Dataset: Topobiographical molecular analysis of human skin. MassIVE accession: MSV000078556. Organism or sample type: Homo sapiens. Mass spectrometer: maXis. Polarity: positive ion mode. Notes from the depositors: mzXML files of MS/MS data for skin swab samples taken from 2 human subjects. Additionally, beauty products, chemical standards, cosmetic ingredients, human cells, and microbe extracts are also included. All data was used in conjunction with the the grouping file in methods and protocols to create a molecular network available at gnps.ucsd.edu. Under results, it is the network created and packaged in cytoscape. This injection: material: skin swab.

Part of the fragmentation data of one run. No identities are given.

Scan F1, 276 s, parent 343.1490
163.0751 100
240.2293 40
105.0319 37
164.0781 15
189.1125 10
201.1448 10
241.2287 10
221.1158 9
307.1834 9
135.0801 7

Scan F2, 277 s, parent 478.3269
316.2823 100
317.2883 26
280.2627 15
253.1441 13
461.3230 13
233.1055 11
212.1414 11
206.0953 10
245.0942 10
443.3091 10

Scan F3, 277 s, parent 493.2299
273.1674 100
473.2694 51
401.2155 41
293.1205 38
491.2656 37
107.0848 36
491.3295 36
181.0874 32
210.2403 32
268.1407 31

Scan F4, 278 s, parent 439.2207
436.2749 100
133.1001 66
437.2534 66
437.2240 49
121.1006 46
294.2108 45
348.1030 42
312.1339 38
221.0832 37
422.2271 37

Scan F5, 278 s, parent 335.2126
335.2167 100
150.0636 10
105.0320 8
107.0869 8
149.0585 7
170.1182 5
125.0397 5
296.0381 5
164.0763 5
173.1003 5

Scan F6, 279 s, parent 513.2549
261.1086 100
311.1792 37
361.2335 34
495.2912 33
404.2351 32
461.3260 32
109.0649 31
511.3155 31
282.1489 29
301.2157 29

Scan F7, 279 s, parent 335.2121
149.0595 100
150.0636 62
106.0371 44
318.2118 38
244.1520 28
269.2096 28
109.1023 27
297.1577 27
298.1319 27
153.1286 26

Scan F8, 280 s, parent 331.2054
149.0589 100
105.0335 30
279.1957 25
150.0629 25
171.0996 23
189.1116 19
293.2057 12
149.1253 11
177.1608 11
153.0953 10

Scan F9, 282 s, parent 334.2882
316.2833 100
149.0598 64
298.2713 32
317.2862 26
105.0328 14
299.2747 12
280.2602 10
102.0549 10
150.0614 10
120.0658 9

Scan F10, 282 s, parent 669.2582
316.2849 100
280.2633 71
288.2946 70
129.0701 66
105.0694 63
157.1023 59
369.1667 54
667.3649 47
283.1986 46
429.1910 43

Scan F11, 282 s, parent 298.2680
280.2617 100
281.2673 34
257.2453 33
298.2724 31
250.2513 19
283.1875 14
109.1002 13
140.0915 9
111.0778 9
95.0866 8

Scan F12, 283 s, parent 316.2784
280.2627 100
281.2666 20
250.2523 12
298.2718 11
149.0592 11
197.1893 5
214.2142 4
251.2563 3
278.2468 3
263.2363 3

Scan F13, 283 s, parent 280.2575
149.0209 100
278.1744 98
260.2365 72
123.1218 68
156.0877 62
106.0636 55
172.1103 55
254.1023 55
263.2389 55
123.0752 53

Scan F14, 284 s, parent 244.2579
244.2618 100
210.0726 12
201.0650 10
97.9921 7
228.0456 7
191.0393 6
180.0347 6
239.0806 6
183.0457 6
126.0979 6

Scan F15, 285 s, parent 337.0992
335.1781 100
335.2129 78
167.1039 77
177.0891 68
310.1489 65
257.2464 57
109.1002 45
239.2359 45
317.2584 43
149.0233 42

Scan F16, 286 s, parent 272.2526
254.2471 100
272.2566 24
224.2372 17
255.2508 9
236.2373 7
257.2434 7
113.0604 4
132.0860 3
137.0583 3
137.1281 3

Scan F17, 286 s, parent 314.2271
149.0594 100
297.1496 42
105.0324 32
279.1367 17
279.1924 14
298.1481 14
194.0742 12
183.1013 12
228.0998 10
141.0910 9

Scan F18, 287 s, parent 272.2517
254.2454 100
272.2546 34
236.2395 22
255.2516 21
237.1831 18
224.2393 15
257.2476 14
270.2740 12
135.0846 11
137.1327 11

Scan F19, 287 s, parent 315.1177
149.0598 100
150.0622 32
105.0329 18
297.1482 16
300.2811 15
155.1031 12
193.1224 11
279.1914 11
298.1576 11
280.2618 11

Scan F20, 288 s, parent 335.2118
149.0586 100
223.1030 53
135.0060 48
97.0625 47
127.1113 47
217.1103 47
117.0717 43
317.1663 43
150.0662 41
258.1080 41

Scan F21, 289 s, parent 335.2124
333.1979 100
149.0585 92
316.2842 43
109.1043 34
333.1685 32
272.1272 31
125.0975 30
233.1237 28
135.1077 26
217.1191 26

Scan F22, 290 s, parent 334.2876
149.0595 100
316.2814 65
105.0323 16
332.3156 15
317.2841 15
150.0623 14
280.2604 11
106.0351 10
283.1182 9
196.9960 8

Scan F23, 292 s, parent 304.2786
304.2826 100
286.2729 38
268.2642 27
287.2722 18
256.2652 9
288.2756 6
269.2678 5
285.2731 5
298.1574 5
250.2528 5

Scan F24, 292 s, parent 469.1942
409.1811 100
296.1981 50
437.2620 49
279.1514 47
105.0712 46
213.1330 40
381.1852 40
252.0497 37
133.1002 36
177.0462 36

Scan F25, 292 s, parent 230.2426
230.2461 100
105.0317 21
228.2650 14
212.2363 8
228.2350 8
162.0099 7
147.0808 7
190.1035 7
117.0020 6
127.0777 6

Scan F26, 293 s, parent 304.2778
286.2731 100
268.2624 68
269.2647 21
287.2724 16
256.2615 16
285.2778 15
113.0612 11
250.2505 11
251.2404 11
109.1002 8

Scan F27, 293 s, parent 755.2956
755.3036 100
253.1614 23
195.1160 20
395.1830 18
365.1322 14
254.1626 12
607.3362 11
105.0699 11
93.0695 8
159.0776 8

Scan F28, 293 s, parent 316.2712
149.0588 100
105.0317 29
150.0613 28
279.1971 14
135.1124 12
280.2594 12
123.0768 9
281.2573 9
221.0862 8
265.2122 8

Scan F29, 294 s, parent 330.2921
149.0589 100
294.2757 22
105.0334 20
312.2899 10
150.0624 8
178.9879 7
295.2823 6
209.1146 5
109.0649 5
119.0874 5

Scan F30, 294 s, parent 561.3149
543.3130 100
373.2202 65
227.1254 56
387.2386 46
401.2156 45
355.2082 43
415.2335 35
525.3020 35
369.2272 31
527.3256 24

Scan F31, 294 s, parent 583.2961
581.3353 100
119.0853 66
509.2045 54
267.1569 49
347.2244 48
216.1038 46
141.1098 43
197.1384 43
267.1227 43
171.0738 41

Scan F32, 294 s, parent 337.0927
335.2223 100
321.1711 29
220.0792 20
242.0905 20
239.1330 19
180.0668 18
257.2532 18
329.1821 17
151.0766 17
321.2442 17

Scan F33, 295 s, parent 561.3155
543.3126 100
525.3010 92
373.2182 86
387.2311 76
227.1244 71
355.2098 71
544.3184 55
245.1369 43
213.1060 42
401.2165 38

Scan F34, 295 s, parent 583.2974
374.2415 100
337.0998 97
365.1339 97
580.3483 86
397.2027 81
125.0938 76
382.6888 76
388.1258 76
581.3342 76
227.0980 73

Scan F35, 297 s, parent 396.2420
298.2729 100
299.2802 23
285.1325 11
153.0917 10
293.2089 10
286.0965 9
227.1339 8
251.1646 8
263.0826 8
135.1136 8

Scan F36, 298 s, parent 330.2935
294.2778 100
149.0596 60
295.2798 18
312.2896 14
264.2686 13
105.0339 12
211.2052 8
150.0638 5
155.1074 4
265.2727 4

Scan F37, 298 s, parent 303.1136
163.0820 100
287.1770 100
280.1453 94
93.0579 90
102.0874 90
256.2778 90
283.0679 84
155.1006 81
158.0011 81
164.1144 74

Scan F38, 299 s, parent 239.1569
163.0746 100
105.0325 42
164.0755 13
220.0998 8
111.0377 8
222.1960 8
77.0171 8
117.0902 8
155.0684 8
199.1337 8

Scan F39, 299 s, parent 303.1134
113.0598 100
285.2771 92
191.1877 45
181.0873 40
190.1116 40
261.1160 38
263.0826 38
155.1056 37
97.0664 34
127.1538 34

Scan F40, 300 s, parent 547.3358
387.2389 100
529.3348 66
359.2403 64
369.2218 58
511.3273 38
337.1028 33
388.2389 31
545.3398 22
545.3026 18
125.0935 17

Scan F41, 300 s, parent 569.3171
567.3470 100
567.2917 61
261.1073 60
337.1096 46
555.3799 43
235.0765 39
227.1711 38
519.3378 38
553.3112 37
277.2113 34

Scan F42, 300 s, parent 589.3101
401.2164 100
415.2328 96
553.2983 81
571.3084 75
227.1267 65
383.2050 53
402.2172 36
572.3149 35
213.1107 30
397.2212 29

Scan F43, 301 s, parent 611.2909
338.0973 100
309.2042 98
609.3434 90
365.1365 88
595.3465 85
311.2177 80
263.1730 75
229.0947 73
159.0801 68
289.0838 68

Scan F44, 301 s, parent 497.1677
261.1083 100
245.1380 57
463.2949 57
162.0782 48
479.2843 48
287.1265 47
293.2226 47
367.6934 47
99.0431 45
143.0864 45

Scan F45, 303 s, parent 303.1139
303.1183 100
285.2780 18
285.1256 9
168.0886 8
113.0582 8
269.2194 8
280.1487 8
215.0529 7
234.1539 7
163.1532 7

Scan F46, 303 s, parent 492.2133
149.0595 100
341.1011 74
117.0899 69
193.0852 58
105.0342 28
342.1021 17
490.2783 15
150.0249 15
121.1006 14
211.0977 14

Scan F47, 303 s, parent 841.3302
129.0708 100
119.0836 68
179.0874 65
219.1349 62
154.0773 60
541.2466 57
195.1122 55
181.1100 54
281.1527 52
362.2166 51

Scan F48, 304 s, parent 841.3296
221.1291 100
279.1702 94
601.2756 59
167.0791 54
169.1010 54
839.3482 54
181.1033 51
481.2094 51
155.0859 49
205.0974 47

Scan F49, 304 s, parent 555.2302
535.3213 100
145.1001 98
131.0813 90
173.1343 73
227.1280 69
523.3712 67
229.2152 65
521.3583 65
535.3812 60
552.3183 60

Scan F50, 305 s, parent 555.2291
107.0828 100
227.1280 96
495.2231 85
245.1379 82
205.1118 76
337.1028 76
521.3333 73
131.0856 69
524.3541 67
506.3552 65

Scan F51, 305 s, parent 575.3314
387.2358 100
227.1260 92
557.3301 79
415.2324 72
539.3193 57
337.1039 49
558.3343 36
369.2273 32
245.1366 27
125.0946 18

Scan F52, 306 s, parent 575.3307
387.2354 100
557.3300 68
227.1275 47
369.2260 42
415.2307 41
539.3199 35
245.1372 31
388.2410 26
337.1051 24
558.3347 23

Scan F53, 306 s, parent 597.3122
595.3479 100
594.3221 28
139.0744 25
559.3491 20
583.4547 17
107.0860 17
109.0656 17
209.1175 17
477.7145 17
565.4146 17

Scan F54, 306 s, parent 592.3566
387.2345 100
557.3315 65
227.1266 55
415.2313 33
558.3289 31
539.3182 25
369.2291 24
245.1385 20
171.0996 18
388.2411 18

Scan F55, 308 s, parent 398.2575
300.2899 100
193.1212 35
282.2761 34
301.2913 24
380.2561 21
175.1019 11
381.2589 11
192.9458 10
118.0807 10
135.0801 9

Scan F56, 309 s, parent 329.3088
268.2622 100
149.0594 72
249.2263 15
304.3015 15
286.2813 13
277.2117 11
123.0799 10
186.0926 10
222.0836 10
105.0326 10

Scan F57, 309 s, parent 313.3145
149.0596 100
294.2755 35
268.2626 24
106.0361 18
105.0327 14
269.2731 10
139.0767 9
183.1023 9
236.1173 9
276.1631 9

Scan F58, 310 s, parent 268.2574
178.0579 100
236.0910 37
121.1006 31
214.0777 28
169.0489 27
142.0443 26
179.1130 26
199.0664 26
95.0831 25
211.9851 25

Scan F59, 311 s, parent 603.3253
415.2310 100
585.3247 44
397.2219 43
227.1272 42
567.3134 37
416.2346 23
125.0960 14
568.3194 14
586.3278 14
398.2229 12

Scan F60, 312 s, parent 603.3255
415.2314 100
585.3270 52
227.1269 48
567.3140 40
397.2198 39
416.2348 24
365.1322 19
568.3190 18
261.1081 14
586.3303 13

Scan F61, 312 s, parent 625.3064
97.0998 100
125.0947 100
149.0961 90
623.3821 87
416.2321 85
589.3668 80
569.1980 72
513.2233 69
107.0601 67
126.1024 67

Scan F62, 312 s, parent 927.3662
923.0092 100
924.0089 55
225.1248 27
245.1302 27
248.1540 27
183.1226 21
305.1895 21
567.2509 21
219.1326 20
507.2307 20

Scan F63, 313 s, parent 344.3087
308.2935 100
163.0740 39
309.2957 19
326.3033 17
105.0337 15
278.2825 11
225.2215 6
164.0777 4
279.2848 4
242.2481 4

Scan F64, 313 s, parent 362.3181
163.0746 100
344.3160 67
105.0323 34
345.3171 22
326.3032 16
164.0794 14
308.2975 12
196.0930 8
105.0720 7
118.9811 7

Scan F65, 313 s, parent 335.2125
150.0609 100
149.0603 92
227.0591 53
333.2006 45
223.0861 38
277.2213 36
200.1141 34
121.8325 33
152.9786 32
327.1832 32

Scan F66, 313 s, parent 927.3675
923.0137 100
924.0040 69
195.1206 47
247.1468 43
309.3000 37
155.0834 35
925.0081 33
91.0532 32
568.2646 31
447.2159 29

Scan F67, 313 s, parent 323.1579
176.0836 100
285.2769 84
105.0689 73
177.0897 59
133.0630 58
151.0743 55
185.0950 52
107.0488 51
308.2940 48
321.1069 46

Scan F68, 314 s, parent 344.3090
308.2945 100
309.2981 22
326.3044 19
278.2826 13
163.0758 13
225.2190 7
105.0332 5
291.2647 5
276.2654 4
310.2970 4

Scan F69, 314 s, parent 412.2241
177.0909 100
105.0333 20
178.0941 12
273.1687 9
377.1967 9
201.1114 7
195.0986 3
111.0443 3
202.1152 3
123.0438 3

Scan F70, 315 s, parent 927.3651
927.3788 100
923.0109 37
924.0201 18
365.2101 12
687.2947 11
165.0710 10
207.1212 9
305.1929 9
119.0462 8
307.1679 8

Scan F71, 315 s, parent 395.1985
177.0905 100
105.0325 25
178.0929 12
273.1685 11
201.1112 11
377.1936 9
129.0547 4
274.1730 4
195.1000 3
378.1898 3

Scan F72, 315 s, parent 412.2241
177.0904 100
105.0335 22
273.1688 16
201.1113 11
178.0944 11
377.1935 9
119.0857 5
274.1706 4
123.0419 4
395.2068 4

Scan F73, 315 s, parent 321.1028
131.0301 100
153.0696 93
259.1024 90
161.1279 83
151.0751 80
192.1098 80
273.2238 80
291.1346 80
292.1410 80
231.2031 77

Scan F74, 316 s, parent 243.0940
227.2027 100
107.0839 59
183.1750 52
163.0440 37
198.1336 37
215.0325 37
111.0809 36
191.0531 36
185.0903 34
212.1009 34

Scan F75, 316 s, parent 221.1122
105.0323 100
163.0748 50
164.0785 17
106.0374 14
213.1068 8
149.0209 7
204.0880 6
119.0484 5
207.1012 5
105.0720 5

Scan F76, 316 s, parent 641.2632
157.0992 100
581.2734 77
119.0861 69
560.2655 61
337.1031 60
320.1993 53
329.1620 53
237.1785 52
461.2290 52
638.3249 52

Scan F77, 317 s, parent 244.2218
227.1998 100
183.1729 46
226.2171 26
109.1009 24
228.1997 21
189.1617 13
205.1241 12
184.1788 11
225.1811 10
95.0854 8

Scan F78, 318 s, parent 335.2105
149.0563 100
150.0638 98
333.2720 65
182.1189 49
106.0340 47
314.7668 46
151.0714 44
217.0723 44
263.1408 44
199.0748 42

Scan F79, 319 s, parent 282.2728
264.2643 100
253.2758 68
252.2691 66
247.2372 57
199.0664 52
261.1225 46
153.0794 45
223.0504 45
265.2380 45
251.2485 43

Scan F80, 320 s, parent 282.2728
252.2697 100
263.1969 100
123.1130 79
97.0626 74
205.2057 74
219.1368 74
251.0311 74
265.1628 74
195.1031 71
238.2729 71

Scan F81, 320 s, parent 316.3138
149.0590 100
105.0330 30
263.2285 17
150.0610 8
299.2528 7
99.0490 6
155.1042 6
176.9906 6
125.1286 6
106.0340 6

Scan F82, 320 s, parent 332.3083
149.0593 100
105.0328 26
150.0631 14
106.0368 5
332.3120 4
277.2094 3
295.2296 2
123.1152 2
263.2311 2
129.0960 2

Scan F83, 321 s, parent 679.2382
365.1354 100
337.1039 47
366.1364 34
338.1039 17
362.3231 15
485.3254 6
365.2217 4
203.1404 4
363.3258 4
133.1047 4

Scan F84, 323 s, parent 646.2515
149.0593 100
337.1037 75
315.1217 41
105.0332 14
150.0624 9
332.1481 8
316.1251 7
332.3144 2
333.1522 1
106.0353 1

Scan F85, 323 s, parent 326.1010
326.1058 100
285.2766 41
105.0317 30
149.0567 27
267.2659 24
291.1969 21
199.0459 19
303.2819 15
307.2257 11
106.0381 10

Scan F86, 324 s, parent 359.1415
149.0592 100
105.0332 27
163.0746 15
150.0615 14
106.0371 6
164.0761 4
204.0737 2
311.0828 2
151.1154 2
236.1171 2

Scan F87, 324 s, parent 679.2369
365.1351 100
337.1035 78
366.1375 23
338.1066 16
367.1399 10
365.2266 5
125.0960 5
351.1150 5
105.0352 4
309.2146 4

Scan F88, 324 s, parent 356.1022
149.0589 100
105.0333 38
215.0184 9
178.9985 7
354.0763 7
299.0834 5
313.2079 5
283.1716 4
163.0769 4
313.3069 4

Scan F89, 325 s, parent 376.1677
149.0595 100
105.0338 21
150.0623 15
337.1020 5
106.0355 3
149.1155 2
293.2566 2
238.1961 2
338.1024 2
109.0648 1

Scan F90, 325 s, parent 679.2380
365.1343 100
337.1033 47
366.1370 38
338.1066 20
509.2761 6
213.0690 5
484.2897 5
367.1392 4
253.2219 4
366.2104 4

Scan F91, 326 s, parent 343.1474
163.0739 100
105.0328 45
164.0774 17
106.0401 11
137.0978 9
212.1442 8
231.0972 8
160.9991 7
340.2551 7
157.0280 7

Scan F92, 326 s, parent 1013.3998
773.3324 100
653.2874 96
117.0683 61
593.2642 57
1011.4417 57
1009.4754 53
129.0689 49
253.1555 49
143.0840 47
331.2116 47

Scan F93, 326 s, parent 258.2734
163.0755 100
225.1806 60
240.2714 58
103.0736 57
207.1297 43
171.0997 41
117.0898 40
97.1115 31
105.0337 31
135.0568 28

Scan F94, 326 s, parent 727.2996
411.2328 100
646.3113 60
226.1634 54
338.1042 50
225.1612 47
337.1009 45
105.0675 44
136.0846 39
243.1680 39
183.1183 35

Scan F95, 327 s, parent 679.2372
365.1334 100
337.1038 46
366.1367 15
338.1062 8
339.1047 5
367.1379 5
365.1904 5
676.3509 5
637.5364 4
641.3674 4

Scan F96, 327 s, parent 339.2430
337.1036 100
339.2476 18
337.1993 2
337.1552 2
163.0778 1
265.1472 1
292.2020 1
180.9348 1
141.0908 1
223.1127 1

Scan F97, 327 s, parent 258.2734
240.2670 100
163.0749 92
105.0328 53
164.0778 39
125.0969 37
225.1850 32
117.0964 29
177.1308 25
238.1530 24
107.0395 22

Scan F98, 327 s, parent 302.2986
284.2934 100
285.2952 27
109.1004 18
254.2828 11
266.2831 11
286.2971 9
300.1490 6
225.1277 6
121.1010 6
183.1009 6

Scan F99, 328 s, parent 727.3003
105.0711 100
337.1039 95
487.2257 94
225.1590 78
368.1776 70
133.1000 65
286.1888 65
107.0848 62
725.3767 60
117.0720 59

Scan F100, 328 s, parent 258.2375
240.2311 100
163.0746 62
241.2155 32
240.2658 24
241.2337 24
183.1708 20
164.0773 15
139.1094 14
151.1398 14
117.0910 12
